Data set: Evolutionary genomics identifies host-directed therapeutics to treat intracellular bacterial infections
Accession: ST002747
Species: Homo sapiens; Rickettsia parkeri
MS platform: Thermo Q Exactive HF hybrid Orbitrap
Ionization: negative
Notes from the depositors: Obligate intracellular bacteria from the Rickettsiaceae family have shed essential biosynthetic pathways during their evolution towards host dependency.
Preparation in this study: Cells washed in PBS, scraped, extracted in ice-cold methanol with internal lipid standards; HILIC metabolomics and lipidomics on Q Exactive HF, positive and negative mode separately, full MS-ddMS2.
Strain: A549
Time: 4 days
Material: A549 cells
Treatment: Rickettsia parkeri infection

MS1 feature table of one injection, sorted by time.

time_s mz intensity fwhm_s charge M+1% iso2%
50 313.1644 3.4e5 5 - - -
50 396.1460 2.5e5 5 1 19 -
50 309.1742 5.1e5 4 1 21 -
50 393.1718 3.7e5 5 - - -
50 269.2123 4.9e5 15 1 21 -
52 343.2278 4.3e5 4 1 28 -
52 235.1700 2.0e5 3 - - -
54 295.2277 2.9e5 16 1 22 -
54 555.2731 1.9e5 3 - - -
54 595.2895 1.9e5 4 1 40 -
55 353.2004 2.6e5 4 1 24 -
56 434.2370 3.5e5 3 1 26 -
57 319.2278 6.4e5 7 1 21 -
57 479.2838 7.1e5 4 1 31 -
57 526.3154 4.2e5 2 1 32 -
57 512.2998 4.1e5 2 1 26 -
58 498.2630 5.3e5 2 - - -
59 393.1720 2.0e5 4 1 26 -
60 407.1873 3.3e5 6 1 23 -
60 378.1567 1.9e5 4 - - -
60 321.2435 4.0e5 7 1 22 -
60 410.1618 2.1e5 5 - - -
62 526.3154 4.4e5 3 1 26 -
62 512.2996 3.5e5 3 1 37 -
63 571.2893 3.6e5 3 1 30 -
64 354.1503 4.1e5 6 1 24 -
64 356.2054 2.0e5 5 - - -
64 474.2626 5.0e5 3 1 26 -
64 345.2433 3.7e5 4 1 30 -
64 398.1400 2.1e5 5 1 38 -
64 353.2308 1.9e5 5 - - -
64 597.3052 6.4e5 3 1 34 -
64 662.9514 3.5e5 4 1 18 -
65 522.2838 1.0e6 5 1 30 5
66 394.2627 2.6e5 8 - - -
66 526.2575 1.6e6 3 1 33 -
66 388.1552 4.7e5 3 - - -
66 540.2945 2.5e5 2 - - -
67 535.3151 3.5e5 2 - - -
67 606.3317 5.1e5 1 - - -
68 553.2705 9.1e5 4 1 40 -
68 566.3151 5.0e5 3 - - -
68 649.2888 4.5e5 4 - - -
68 993.5549 9.9e5 3 1 65 -
68 568.2894 9.5e5 4 - - -
68 584.3261 8.3e5 3 - - -
68 670.3343 6.3e5 4 - - -
68 362.2368 5.2e5 4 - - -
68 622.3419 3.3e5 4 - - -
69 1029.6264 1.7e6 3 1 53 -
69 469.2497 1.4e6 3 - - -
69 470.2565 1.4e6 3 1 37 -
69 1573.9653 6.1e5 3 - - -
69 779.4661 5.1e5 2 - - -
69 608.3260 1.5e6 4 1 34 -
69 301.7938 1.5e6 3 - - -
69 604.3316 1.1e6 4 1 49 -
69 634.3410 5.8e5 4 - - -
69 428.2109 4.8e5 3 - - -
69 596.3273 3.3e5 4 - - -
69 450.2627 1.1e6 8 - - -
69 650.3378 6.3e5 4 - - -
69 817.5573 5.6e5 3 - - -
70 233.1543 4.8e5 3 - - -
71 597.3052 9.0e5 3 - - -
72 588.3314 2.5e5 3 - - -
73 299.2588 3.9e5 6 - - -
73 602.3472 3.0e5 3 1 39 -
73 502.2578 1.4e6 3 1 28 5
74 509.2883 9.6e5 4 1 27 7
74 582.2820 4.7e5 2 1 32 -
74 578.3471 3.3e5 3 1 40 -
74 332.2806 1.8e5 4 - - -
75 389.2562 2.0e5 4 - - -
75 568.2657 2.0e5 3 1 40 -
75 341.1954 1.9e5 5 - - -
75 564.3313 2.8e5 3 - - -
75 221.1542 9.4e5 4 1 16 -
76 388.2528 8.7e5 4 - - -
76 337.2055 2.5e5 4 1 24 -
76 478.2576 1.5e6 3 1 24 5
76 476.2784 5.7e5 3 1 27 -
77 358.2423 1.9e5 3 - - -
77 580.3264 7.5e5 3 1 32 6
77 566.3106 6.2e5 3 1 31 7
78 323.2591 5.5e5 4 1 18 -
78 623.3209 2.8e5 8 - - -
80 250.1447 5.9e5 4 1 19 -
81 526.2943 1.8e5 3 1 35 -
82 225.1856 7.6e5 5 - - -
82 634.2770 3.1e5 3 1 30 -
82 299.2591 5.1e5 4 1 25 -
82 578.3470 2.9e5 5 1 34 -
82 564.3314 2.3e5 4 1 40 -
82 372.2577 1.8e5 3 - - -
83 630.3420 5.0e5 3 1 28 -
83 616.3261 3.6e5 3 1 30 -
85 385.2529 1.9e5 4 1 33 -
85 273.1894 1.1e6 3 1 20 6
85 381.2317 2.3e5 3 - - -
85 596.2612 5.0e5 3 1 38 -
85 606.3424 2.4e5 3 - - -
85 610.2767 1.0e6 3 1 32 9
85 613.2518 2.4e5 3 1 29 -
85 692.2803 2.2e5 3 1 29 -
85 592.3263 2.0e5 3 1 34 -
86 417.2105 3.9e5 8 - - -
89 504.2735 1.2e6 3 1 24 5
89 480.3095 4.4e5 3 1 21 -
89 622.3344 2.7e5 3 1 38 -
89 537.3313 6.7e5 2 1 23 -
89 502.2942 4.0e5 5 1 31 -
89 636.3501 3.1e5 3 1 29 -
89 649.3367 3.0e5 3 1 37 -
91 516.2731 4.0e5 3 1 29 -
91 452.2784 2.3e5 3 1 29 -
92 321.2104 9.6e5 4 1 17 -
92 526.2941 5.8e5 3 1 31 7
93 554.2892 3.9e5 3 1 37 -
96 362.2913 2.2e5 5 - - -
96 376.3068 5.0e5 5 1 24 -
97 251.2014 1.2e6 5 1 21 -
97 590.3471 2.8e5 3 - - -
97 480.3096 1.5e6 3 1 27 -
97 537.3313 1.4e6 3 1 27 -
97 636.3499 6.5e5 3 1 31 -
97 604.3627 3.0e5 3 1 39 -
98 622.3343 5.8e5 3 1 51 -
98 557.3210 4.8e5 3 1 28 -
98 608.3190 2.5e5 2 - - -
98 530.3024 2.5e5 2 - - -
98 573.3902 2.4e5 3 - - -
98 1049.6799 2.2e5 2 1 52 -
98 704.3373 2.1e5 2 - - -
98 587.4063 2.7e5 3 - - -
98 327.2538 2.0e5 3 - - -
98 236.1049 2.0e5 7 - - -
99 299.2014 7.6e5 3 1 27 -
99 294.1789 3.1e5 6 - - -
99 563.3470 1.1e6 3 1 32 -
99 301.7890 2.7e5 6 - - -
99 506.3250 9.1e5 3 1 29 -
99 329.2695 4.3e5 5 1 23 -
99 662.3655 4.1e5 3 - - -
99 681.3237 3.1e5 3 1 45 -
99 583.3371 2.2e5 4 - - -
100 648.3501 4.9e5 3 1 43 -
100 534.2816 2.8e5 3 - - -
101 485.3377 3.4e5 3 1 49 -
101 546.2818 4.0e5 5 1 25 -
101 664.4204 2.5e5 3 1 67 -
102 530.2890 9.7e5 6 1 36 -
102 560.2973 3.4e5 3 1 35 -
102 239.2014 3.2e5 4 - - -
103 568.3260 6.8e5 3 1 33 -
103 490.2811 3.6e5 4 - - -
104 489.2776 1.0e6 4 - - -
104 582.3420 7.2e5 3 1 34 10
104 554.2891 1.4e6 3 - - -
105 555.2923 4.7e5 3 1 20 -
105 528.3097 3.8e5 3 1 29 -
106 480.2732 2.1e5 3 1 35 -
107 586.4001 4.3e5 3 - - -
107 570.3910 7.6e5 3 1 26 43
107 513.3690 6.1e5 3 1 27 -
107 655.3944 4.9e5 3 1 26 -
107 339.2902 3.8e5 5 1 20 -
107 590.3809 2.5e5 3 1 34 -
107 669.4102 4.1e5 3 1 29 -
108 623.4170 2.1e5 4 1 38 -
108 662.3661 1.9e5 6 - - -
108 506.3249 2.7e5 6 1 32 -
110 580.3054 3.6e5 3 1 31 -
110 632.3576 3.4e5 3 1 33 -
110 484.3313 2.9e5 3 - - -
110 618.3416 2.4e5 3 - - -
110 563.3455 3.6e5 5 - - -
110 301.7887 2.5e5 5 - - -
110 546.2815 2.1e5 6 - - -
111 560.2972 3.7e5 4 1 45 -
111 391.2079 2.5e5 3 - - -
111 463.3281 2.4e5 4 - - -
111 344.1352 2.1e5 3 - - -
111 293.1758 1.6e6 13 - - -
111 309.2046 4.3e5 3 - - -
111 358.1511 2.7e5 4 - - -
111 385.1907 2.5e5 3 - - -
111 592.3630 2.3e5 2 - - -
111 559.4766 2.2e5 4 - - -
111 505.3754 2.1e5 3 1 43 -
111 298.1297 1.8e5 4 - - -
112 521.3363 3.7e5 2 - - -
112 620.3544 2.6e5 3 - - -
112 606.3782 2.3e5 2 - - -
112 606.3399 2.2e5 3 - - -
112 464.3141 3.4e5 3 1 45 -
112 221.1542 1.8e5 10 - - -
113 612.2922 4.7e5 3 1 32 -
113 598.2770 2.3e5 3 - - -
113 511.3043 1.8e5 3 - - -
113 697.3575 2.0e5 6 1 44 -
114 608.3576 1.7e6 4 1 39 9
114 355.2853 2.5e5 10 - - -
114 651.5213 2.3e5 7 - - -
114 591.3419 2.1e5 3 - - -
114 594.3418 1.4e6 4 1 40 -
115 416.2838 4.2e5 4 1 42 -
115 325.2746 3.7e5 5 - - -
115 236.1049 2.4e5 11 - - -
115 518.2867 1.6e6 3 1 30 -
115 873.5756 5.2e5 2 1 41 -
115 917.6384 3.1e5 3 1 57 -
115 622.3709 2.7e5 3 - - -
115 494.2421 2.1e5 3 - - -
116 504.2712 9.4e5 3 1 19 -
116 523.3520 9.0e5 3 1 29 -
116 466.3301 8.1e5 3 1 32 -
116 784.9947 7.2e5 4 - - -
116 521.2613 5.5e5 4 - - -
116 895.5575 3.8e5 2 1 44 -
116 543.3422 2.1e5 3 - - -
116 610.2491 1.9e5 2 - - -
116 801.9850 1.3e6 4 1 25 13
116 600.2900 4.9e5 3 - - -
116 586.2746 3.6e5 4 - - -
116 510.3204 2.4e5 3 - - -
116 781.9957 2.1e5 3 - - -
117 799.0104 8.3e5 4 1 21 -
118 588.2923 4.3e5 4 1 39 -
118 574.2768 2.1e5 4 - - -
118 659.5088 2.1e5 3 1 55 -
118 395.2201 2.8e5 3 1 31 -
119 283.2431 8.0e5 3 1 27 -
119 409.2357 6.1e5 3 1 25 -
119 301.7917 3.0e5 3 - - -
119 412.2102 2.2e5 3 - - -
119 504.3098 1.9e5 4 - - -
119 491.2394 1.8e5 3 - - -
119 556.3046 9.5e5 3 1 28 -
119 520.3031 3.4e5 4 - - -
122 564.3675 3.8e5 5 1 35 -
122 550.3520 3.7e5 4 - - -
123 536.3363 1.8e5 3 1 27 -
123 335.2205 3.4e5 3 - - -
124 354.3013 3.4e5 3 1 27 -
124 489.2779 2.4e5 3 1 50 -
125 373.2594 5.6e5 3 1 33 -
125 387.2753 1.4e6 3 1 25 -
125 466.2935 3.2e5 3 1 29 -
125 365.2276 1.9e5 2 - - -
125 530.2869 1.8e5 7 1 35 -
125 363.2309 4.0e5 3 - - -
126 552.3676 9.5e5 4 1 31 7
126 544.3024 4.1e5 7 1 37 -
126 566.3831 1.2e6 4 1 34 7
126 464.3044 1.9e5 3 - - -
126 634.3725 2.3e5 4 1 43 -
129 461.2910 4.5e5 3 - - -
129 447.2753 2.3e5 3 1 40 -
129 301.7899 2.2e5 8 - - -
129 464.3152 4.6e5 4 1 34 -
129 437.2463 2.2e5 3 - - -
130 529.2810 3.0e5 3 - - -
130 543.2967 4.9e5 3 - - -
130 363.2310 3.4e5 3 - - -
131 387.2753 1.3e6 4 1 25 -
131 373.2594 5.6e5 4 1 25 -
132 534.3203 4.7e5 4 - - -
132 635.5080 3.3e5 3 - - -
132 301.7950 2.3e5 3 - - -
132 388.2106 2.2e5 3 - - -
132 371.2202 4.4e5 3 1 30 -
132 467.2387 2.6e5 3 - - -
132 453.2236 2.2e5 3 1 45 -
132 385.2360 9.0e5 3 1 25 -
132 488.2839 2.1e5 3 - - -
133 301.2172 2.2e5 4 - - -
133 414.3223 2.5e5 5 - - -
134 450.2991 4.4e5 5 1 29 -
134 532.3047 2.8e5 4 1 33 -
135 428.3380 3.7e5 5 1 30 -
136 438.2944 2.0e5 4 - - -
136 523.3238 2.8e5 4 1 24 -
136 413.2464 2.4e5 3 1 30 34
136 437.2909 7.3e5 4 - - -
136 423.2754 3.7e5 3 1 27 -
138 582.3783 1.8e5 3 1 30 -
138 349.2419 3.1e5 3 1 26 -
138 530.3256 4.6e5 3 1 31 8
139 241.2171 1.6e6 4 1 17 -
141 480.3460 2.3e5 3 - - -
141 291.2330 1.6e6 3 1 21 2
142 413.2907 3.3e5 4 1 31 -
142 494.3619 2.4e5 3 1 29 -
143 361.2360 2.5e5 4 - - -
144 450.2991 5.6e5 3 - - -
149 434.2581 2.3e5 3 - - -
150 508.3406 7.6e5 4 1 25 -
150 650.3660 5.8e5 3 1 33 -
150 664.3816 4.7e5 4 1 49 -
150 558.3330 2.3e5 3 - - -
150 565.3627 1.0e6 3 1 32 -
150 585.3526 3.2e5 3 - - -
151 347.2202 2.1e5 3 - - -
151 361.2361 3.3e5 3 1 30 -
152 506.3253 2.0e5 3 - - -
153 267.2329 1.8e6 4 1 19 -
153 463.2888 1.2e6 3 1 29 -
153 961.6275 2.8e5 3 1 47 -
153 983.6093 2.4e5 2 1 47 -
153 562.3129 1.5e6 4 1 31 6
153 548.2974 7.2e5 3 1 29 -
153 644.3166 5.2e5 4 1 34 -
153 565.2877 3.9e5 4 1 28 -
153 538.2685 3.2e5 4 - - -
153 630.3010 3.1e5 4 1 31 -
154 413.2909 4.3e5 4 1 28 -
154 301.7934 2.2e5 2 - - -
154 399.2748 1.9e5 3 - - -
154 433.3328 2.0e5 3 1 28 -
155 558.3204 9.1e5 3 1 33 -
157 423.2785 5.1e5 4 1 31 -
157 418.2999 2.2e5 3 1 30 -
159 327.2904 2.6e5 4 1 31 -
159 608.3942 4.0e5 4 1 31 11
159 594.3784 3.0e5 4 1 39 -
162 317.2484 4.6e5 3 1 23 -
162 439.3065 3.8e5 5 - - -
162 425.2910 1.9e5 5 1 29 -
163 545.3536 5.0e5 4 - - -
163 506.3252 4.7e5 4 1 25 -
163 387.2520 2.3e5 4 - - -
163 527.3426 2.6e5 3 - - -
163 546.3568 2.0e5 3 - - -
167 600.3680 2.5e5 3 1 35 -
168 492.3455 2.7e5 3 - - -
168 552.3676 1.7e6 3 1 31 -
168 375.2750 1.7e6 3 1 20 -
168 365.2461 1.4e6 3 1 22 -
168 648.3858 2.0e5 2 - - -
169 585.5105 6.8e5 2 - - -
169 506.3248 3.9e5 4 - - -
169 487.2263 3.5e5 2 - - -
169 368.2468 3.1e5 3 - - -
169 549.3679 2.4e5 3 - - -
169 381.3373 6.6e5 3 1 21 -
169 615.4586 5.1e5 3 - - -
169 587.5081 9.6e5 4 - - -
169 505.3752 9.2e5 5 - - -
169 323.2201 7.1e5 3 - - -
169 444.3151 6.4e5 3 - - -
169 588.5112 6.1e5 3 - - -
169 250.1447 3.4e5 8 - - -
170 511.4735 1.6e6 3 - - -
170 695.3126 1.3e6 3 1 38 -
170 419.2391 1.1e6 3 - - -
170 681.2972 1.0e6 2 1 34 -
170 698.2868 7.4e5 2 - - -
170 405.2233 6.7e5 3 - - -
170 228.0693 4.6e5 3 - - -
170 403.3065 3.6e5 3 - - -
170 344.1352 3.5e5 2 - - -
170 481.3321 3.4e5 3 - - -
170 301.7941 9.9e5 3 - - -
170 463.3281 9.2e5 4 - - -
170 578.3466 6.1e5 4 - - -
170 358.1510 5.3e5 4 - - -
170 351.2206 3.6e5 4 - - -
170 481.2094 3.1e5 3 - - -
171 236.1050 3.9e5 5 - - -
171 298.1297 3.9e5 4 - - -
171 638.2215 3.5e5 2 - - -
171 611.5049 1.8e6 2 1 34 -
171 637.5241 1.4e6 3 1 54 -
171 490.2997 8.3e5 3 - - -
171 561.4887 7.3e5 2 - - -
171 491.3597 6.2e5 3 - - -
171 633.4870 5.8e5 2 - - -
171 449.3123 5.8e5 6 - - -
171 506.3770 4.2e5 5 - - -
172 373.2359 1.1e6 3 - - -
172 390.2262 7.5e5 3 - - -
172 301.7873 6.9e5 3 - - -
172 469.2547 6.5e5 3 - - -
172 401.2362 6.4e5 3 - - -
172 455.2389 6.2e5 3 - - -
172 339.2328 7.4e5 2 - - -
172 422.2913 7.3e5 2 - - -
172 685.5417 7.0e5 2 - - -
172 309.1733 4.8e5 6 - - -
172 221.1540 3.5e5 4 - - -
172 494.3616 3.3e5 2 - - -
172 269.2122 2.3e5 10 - - -
172 554.3832 1.5e6 3 1 30 -
172 442.2807 2.8e5 3 - - -
173 463.2887 7.5e5 3 - - -
173 546.3181 1.5e6 3 1 33 -
173 293.2487 1.0e6 5 1 24 -
173 532.3023 7.4e5 4 - - -
173 549.2927 5.8e5 3 - - -
